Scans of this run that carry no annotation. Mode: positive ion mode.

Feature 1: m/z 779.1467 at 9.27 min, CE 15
strong (>30%): 779.1510
medium (5-30%): 121.0616 176.8755 178.8731 555.9168 590.6105 592.6088 594.5960 612.7752 614.6186 639.3738 659.1998 666.5537 714.6479 730.3679 768.7866
weak (<5%): 457.6839 483.1712 594.6068 605.9073 735.3555 762.1284

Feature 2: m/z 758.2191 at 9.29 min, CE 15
strong (>30%): 281.0508 341.0174
medium (5-30%): 147.0659 149.0446 207.0320 221.0838 282.0505 283.0468 324.9869 326.9641 327.9623 342.0160 343.0121 355.0692 356.0697 415.0356 429.0838 429.0929 503.1038 758.2245
weak (<5%): 282.0602 505.1045

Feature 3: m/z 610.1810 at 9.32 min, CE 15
strong (>30%): 147.0661 176.8757 266.9964 281.0484 355.0689
medium (5-30%): 125.0027 184.0756 221.0833 221.0896 265.0223 267.0043 282.0444 282.0558 356.0644 356.0727 357.0669 400.9824 401.9792 402.9885 415.0394 579.1160 587.3708

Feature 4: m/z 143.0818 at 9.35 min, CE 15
strong (>30%): 109.9274 111.9875 115.0403 130.9388 143.0803
medium (5-30%): 100.1390 102.0901 103.9550 108.8750 116.8767 121.9679 122.8597 123.9193 136.1427

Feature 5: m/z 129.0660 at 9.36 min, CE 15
strong (>30%): 129.0655

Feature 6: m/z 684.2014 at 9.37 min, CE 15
strong (>30%): 207.0329 221.0849 341.0173 342.0175 355.0688 429.0870
medium (5-30%): 147.0680 222.0826 225.0441 266.9969 267.0049 268.0020 268.9992 281.0502 282.0515 324.9811 343.0149 357.0670 400.9836 430.0876 431.0886 684.1996

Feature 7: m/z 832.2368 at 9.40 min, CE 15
strong (>30%): 281.0513 355.0692
medium (5-30%): 147.0653 149.0441 207.0315 221.0838 222.0861 266.9974 267.0044 282.0503 283.0485 326.9650 341.0169 356.0705 357.0667 400.9830 415.0370 416.0399 429.0936 832.2398
weak (<5%): 343.0177 430.0902

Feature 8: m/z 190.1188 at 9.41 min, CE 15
strong (>30%): 110.0978 117.0578 120.0465 126.0914 130.0848 131.0815 134.0798 135.0427 136.1143 138.0918 144.1088 144.1141 156.0707 162.1092 176.1086 177.1191 190.1218
medium (5-30%): 175.0953

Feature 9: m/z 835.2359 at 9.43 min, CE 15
strong (>30%): 147.0659 221.0859 266.9987 281.0458 281.0543 282.0495 283.0480 355.0718 356.0702 357.0684 358.0666
medium (5-30%): 192.8073 222.0830 268.0018 269.9970 283.0558 341.0211 343.0130 343.0234 355.0634 668.7750 835.2314

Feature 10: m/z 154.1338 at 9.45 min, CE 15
strong (>30%): 100.0364 101.0150 111.0711 123.0791 137.0788 154.1318

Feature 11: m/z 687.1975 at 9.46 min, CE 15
strong (>30%): 147.0649 176.8737 341.0156 342.0191 343.0139 344.0156 356.0686 431.0869
medium (5-30%): 207.0312 209.0327 221.0852 223.0841 266.9958 281.0519 282.0524 283.0578 357.0672 361.0234 548.9254 672.7208 681.3394 687.1986

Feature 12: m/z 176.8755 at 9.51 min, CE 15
strong (>30%): 105.0685 120.9816 160.0840 168.2554

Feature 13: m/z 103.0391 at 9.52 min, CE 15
strong (>30%): 102.4091

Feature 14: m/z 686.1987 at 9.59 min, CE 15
strong (>30%): 147.0640 149.0440 207.0329 281.0509 282.0530 341.0184 342.0162 343.0147 355.0717 357.0627 430.0844 431.0855
medium (5-30%): 148.0664 178.8755 208.0347 221.0892 267.0035 268.0011 324.9860 344.0087 356.0644 369.8929

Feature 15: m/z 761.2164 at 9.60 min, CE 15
strong (>30%): 147.0666 207.0327 268.0042 281.0481 282.0514 282.0609 283.0504 326.9651 328.9652 341.0153 343.0181 356.0720 415.0341 417.0297 431.0884
medium (5-30%): 222.0871 267.0007 283.0451 327.2062 342.0172 343.0114 344.0184

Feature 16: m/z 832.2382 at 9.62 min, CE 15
strong (>30%): 221.0847 266.9991 281.0508 355.0691
medium (5-30%): 147.0645 147.0701 149.0467 207.0326 221.0773 222.0867 268.0001 282.0527 283.0462 326.9634 341.0159 341.0245 356.0695 357.0681 400.9834 415.0336 429.0880 503.1109

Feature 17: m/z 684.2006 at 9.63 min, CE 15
strong (>30%): 221.0835 341.0172 355.0701
medium (5-30%): 147.0653 207.0321 267.0019 268.0020 281.0523 282.0521 324.9884 342.0117 342.0198 343.0190 356.0645 400.9823 401.9832 429.0855 429.0963 430.0827 431.0862 684.1918
weak (<5%): 344.0127

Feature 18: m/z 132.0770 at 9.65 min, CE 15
strong (>30%): 116.9645 128.1059

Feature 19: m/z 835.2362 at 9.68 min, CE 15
strong (>30%): 147.0649 221.0855 281.0515 282.0551 341.0190 355.0715 356.0702 357.0631 358.0685
medium (5-30%): 149.0435 207.0295 222.0859 266.9979 267.9991 284.0538 416.0397 418.0313 431.0809 503.1095 517.6908 575.5187 797.7271

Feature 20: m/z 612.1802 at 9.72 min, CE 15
strong (>30%): 147.0677 281.0508 286.3527 355.0646 356.0745 357.0673 402.9693
medium (5-30%): 155.0826 171.1105 185.0899 185.0958 207.0302 221.0864 266.0198 267.9992 282.0574 296.9930 326.9646 335.1697 400.9843 483.1686 607.1160

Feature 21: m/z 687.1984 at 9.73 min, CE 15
strong (>30%): 207.0328 223.0822 326.9853 342.0156 343.0136 344.0146 355.0731 429.0890 431.0794 431.0934
medium (5-30%): 149.0469 176.8787 182.9980 221.0840 222.0885 268.9926 292.9055 341.0152 341.0248 356.0644 360.0309 687.1951

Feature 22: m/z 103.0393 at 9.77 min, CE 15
strong (>30%): 102.0931

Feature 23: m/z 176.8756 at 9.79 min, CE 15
strong (>30%): 120.0796 159.0663 166.1479 171.2166

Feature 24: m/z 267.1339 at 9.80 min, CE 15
strong (>30%): 123.0269 130.0851 147.0246 163.1178 172.0864 178.1579 180.9462 186.0545 189.0986 194.1534 197.1215 198.9565 204.0336 207.0643 208.2036 208.9738 210.9911 224.9166 225.9257 252.9700 252.9787 256.0696

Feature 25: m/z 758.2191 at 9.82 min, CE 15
strong (>30%): 281.0507 341.0173
medium (5-30%): 147.0654 149.0451 207.0312 221.0853 282.0519 283.0486 326.9668 327.9633 342.0174 343.0186 355.0713 356.0700 415.0280 415.0426 429.0905 430.0885 503.1044 504.1098 758.2209
weak (<5%): 222.0846

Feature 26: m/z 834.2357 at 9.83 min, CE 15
strong (>30%): 221.0835 266.9984 281.0482 355.0691 356.0715 357.0666
medium (5-30%): 147.0654 222.0853 223.0789 268.9940 269.0013 281.0552 282.0527 283.0492 326.9590 341.0194 343.0151 357.0592 357.0770 401.9838 417.0348 834.2347

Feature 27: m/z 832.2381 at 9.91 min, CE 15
strong (>30%): 221.0848 266.9983 281.0513 341.0169 355.0690 356.0707
medium (5-30%): 147.0656 207.0329 268.0014 282.0504 283.0452 283.0523 326.9645 342.0170 357.0682 400.9918 415.0361 416.0305 429.0852 430.0845 503.1162 832.2438

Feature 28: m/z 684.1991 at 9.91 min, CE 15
strong (>30%): 207.0321 266.9993 341.0175 342.0174 429.0884
medium (5-30%): 147.0656 149.0454 208.0312 221.0810 221.0873 222.0845 281.0481 282.0476 324.9877 343.0111 343.0212 355.0681 356.0698 400.9778 430.0877 431.0896 684.1999

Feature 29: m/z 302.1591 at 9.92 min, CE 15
strong (>30%): 212.2371
medium (5-30%): 109.0798 123.0425 139.0845 144.1029 149.0835 153.0464 174.0529 178.8714 188.1081 199.0549 201.1468 213.2405 232.1196 248.1164 248.9878 250.9645 258.1230 260.1609 265.0188 271.9560
weak (<5%): 131.0865

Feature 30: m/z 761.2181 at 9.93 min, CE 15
strong (>30%): 207.0314 221.0849 281.0488 282.0498 283.0470 342.0180
medium (5-30%): 147.0661 148.0660 283.0548 284.0453 326.9594 328.9633 341.0100 343.0126 344.0148 356.0739 416.0438 417.0277 417.0379 430.0867 505.1085 761.2144

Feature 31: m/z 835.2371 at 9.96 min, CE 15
strong (>30%): 221.0838 267.0001 281.0515 283.0494 342.0203 355.0691 356.0702 357.0668
medium (5-30%): 207.0337 209.0300 222.0852 223.0832 269.0002 282.0463 282.0514 328.9603 331.8658 341.0113 343.0195 358.0648 417.0342 835.2349

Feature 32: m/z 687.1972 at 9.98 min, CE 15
strong (>30%): 149.0443 207.0329 221.0874 268.9938 283.0480 341.0214 342.0174 343.0133 344.0152 357.0677 429.0852 431.0851
medium (5-30%): 209.0258 222.9899 267.9977 299.0611 356.0778 416.6804 431.0783 432.0862 435.0405 478.5221

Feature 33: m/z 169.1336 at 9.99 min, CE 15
strong (>30%): 107.0606 124.0881

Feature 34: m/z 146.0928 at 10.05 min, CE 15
strong (>30%): 104.0702 130.0514 146.0912

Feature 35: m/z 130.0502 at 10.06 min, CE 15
strong (>30%): 103.0517 112.0369 130.0462 130.0497

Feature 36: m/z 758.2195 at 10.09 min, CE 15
strong (>30%): 147.0659 221.0845 281.0509 282.0513 341.0187
medium (5-30%): 148.0681 149.0444 207.0329 266.9997 283.0489 326.9674 342.0122 342.0211 343.0089 355.0693 356.0679 415.0405 416.0383 429.0869 503.1068 504.0994 758.2148

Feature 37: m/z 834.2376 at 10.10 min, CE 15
strong (>30%): 147.0660 221.0822 222.0859 266.9980 281.0503 355.0688 356.0681 357.0667
medium (5-30%): 223.0806 268.9926 282.0462 282.0523 283.0514 326.9682 341.0227 342.0204 343.0168 413.6681 416.0349 430.0861 431.0838 504.1036

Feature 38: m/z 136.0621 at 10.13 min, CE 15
strong (>30%): 119.0391 136.0624

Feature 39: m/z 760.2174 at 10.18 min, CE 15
strong (>30%): 147.0656 221.0839 281.0500 282.0510 283.0463 341.0174
medium (5-30%): 207.0324 222.0858 266.9983 326.9671 342.0085 342.0172 343.0143 355.0662 357.0732 415.0370 416.0374 417.0306 429.0912 430.0828 505.1031 760.2203

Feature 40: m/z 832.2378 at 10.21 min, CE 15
strong (>30%): 221.0845 281.0507 341.0156 355.0684 356.0677
medium (5-30%): 147.0665 149.0455 207.0335 266.9983 282.0516 283.0479 299.0607 326.9661 343.0161 356.0769 357.0676 400.9812 401.9813 415.0350 429.0870 430.0908 832.2336

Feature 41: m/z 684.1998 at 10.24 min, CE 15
strong (>30%): 341.0169 429.0871
medium (5-30%): 147.0655 207.0295 207.0342 221.0853 266.9979 268.0012 281.0522 295.1070 324.9841 342.0179 343.0149 355.0697 357.0753 400.9899 429.0999 430.0906 431.0795 684.2009
weak (<5%): 209.0291 492.3681

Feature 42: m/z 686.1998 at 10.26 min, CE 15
strong (>30%): 207.0337 221.0837 222.0855 341.0165 342.0178 343.0110 355.0698 356.0685 357.0667
medium (5-30%): 147.0647 147.0699 208.0302 223.0831 266.9975 267.9952 281.0501 326.9897 343.0182 400.9908 402.9810 431.0818 431.0988

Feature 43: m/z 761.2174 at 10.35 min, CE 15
strong (>30%): 221.0851 281.0518 283.0512 343.0110
medium (5-30%): 147.0667 207.0302 209.0324 266.9980 282.0484 326.9710 328.9634 341.0180 342.0177 343.0188 355.0652 357.0703 417.0343 418.0424 429.0803 431.0909 505.0954 761.2232

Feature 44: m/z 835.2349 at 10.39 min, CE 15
strong (>30%): 221.0837 266.9980 281.0511 282.0562 283.0488 355.0683 356.0718 357.0675
medium (5-30%): 207.0311 222.0858 223.0804 268.9998 281.0450 282.0486 328.9579 341.0175 342.0161 343.0141 356.0657 358.0695 416.0383 835.2372

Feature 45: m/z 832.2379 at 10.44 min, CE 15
strong (>30%): 221.0840 281.0500 341.0161 355.0697
medium (5-30%): 147.0649 207.0320 222.0886 266.9975 267.9992 282.0519 283.0488 326.9648 327.9688 342.0160 356.0702 357.0587 357.0690 400.9828 415.0352 429.0864 832.2369
weak (<5%): 430.0855

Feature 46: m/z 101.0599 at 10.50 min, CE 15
strong (>30%): 101.1831

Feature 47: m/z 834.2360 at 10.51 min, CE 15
strong (>30%): 207.0327 221.0846 266.9977 281.0499 282.0501 355.0683 356.0685 357.0661
medium (5-30%): 147.0635 221.0890 223.0865 267.0034 268.9994 283.0436 283.0504 341.0170 343.0122 356.0772 357.0786 358.0663 415.0369 416.0352

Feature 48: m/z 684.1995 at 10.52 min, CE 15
strong (>30%): 207.0335 221.0847 266.9977 341.0166 342.0154 429.0863
medium (5-30%): 147.0653 222.0821 267.9962 281.0506 324.9845 343.0143 355.0630 355.0714 356.0658 357.0643 359.0286 400.9861 430.0799 430.0906 431.0816 431.0915

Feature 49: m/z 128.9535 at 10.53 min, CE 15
strong (>30%): 128.3270

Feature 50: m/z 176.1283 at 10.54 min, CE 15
strong (>30%): 121.0881 135.0127 148.0759 176.1256
medium (5-30%): 157.0414

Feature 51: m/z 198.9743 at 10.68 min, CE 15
strong (>30%): 130.0870 131.0640 136.0884 138.9530 140.9517 155.0855 157.9630 158.9523 185.0930

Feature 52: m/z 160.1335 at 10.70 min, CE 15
strong (>30%): 101.0604 103.0412 104.8856 129.0600 132.9724 138.0727 138.9041 144.1797 146.0438 147.0808 150.8983 152.8104 153.1508 160.1311
medium (5-30%): 114.0857 133.8975

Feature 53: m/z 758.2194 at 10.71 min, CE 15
strong (>30%): 221.0854 281.0508 282.0511 341.0172
medium (5-30%): 147.0661 149.0467 207.0322 266.9971 283.0491 326.9648 342.0199 343.0116 355.0677 356.0706 415.0304 416.0350 429.0879 430.0848 503.1052 503.1129 504.1074 758.2265

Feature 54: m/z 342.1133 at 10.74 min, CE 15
strong (>30%): 124.9453 159.0460 182.9880 209.0007 326.9674
medium (5-30%): 104.1067 116.9989 141.0367 158.9491 164.9764 178.1214 184.0761 184.9651 190.9991 209.0084 224.1508 226.9321 240.2280 240.2348 324.9901 326.9562 329.0780

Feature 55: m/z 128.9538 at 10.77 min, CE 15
strong (>30%): 108.0752 117.2542

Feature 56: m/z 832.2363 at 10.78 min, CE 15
strong (>30%): 221.0840 266.9988 281.0512 341.0166 355.0706 356.0700
medium (5-30%): 147.0656 207.0328 268.0005 282.0495 282.0561 283.0493 326.9672 342.0138 357.0690 400.9843 415.0344 429.0851 429.0916 430.0868 503.1056 832.2348

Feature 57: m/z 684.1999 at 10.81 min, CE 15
strong (>30%): 207.0325 266.9981 341.0167 429.0875 430.0890
medium (5-30%): 147.0651 147.0692 149.0449 208.0315 221.0831 222.0869 281.0502 324.9863 342.0111 342.0209 343.0154 343.0218 355.0680 400.9825 401.9862 431.0887 684.2026

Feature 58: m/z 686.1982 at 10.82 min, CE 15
strong (>30%): 147.0650 207.0321 209.0306 221.0852 266.9992 281.0520 282.0504 341.0189 342.0162 343.0144 355.0709 429.0914 430.0812 431.0847
medium (5-30%): 208.0316 222.0888 283.0492 342.0259 357.0690 361.0310 401.9830 686.2073

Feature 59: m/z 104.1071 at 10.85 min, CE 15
strong (>30%): 103.9452

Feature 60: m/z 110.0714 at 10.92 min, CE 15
strong (>30%): 110.0697

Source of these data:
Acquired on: Waters SYNAPT G2-S
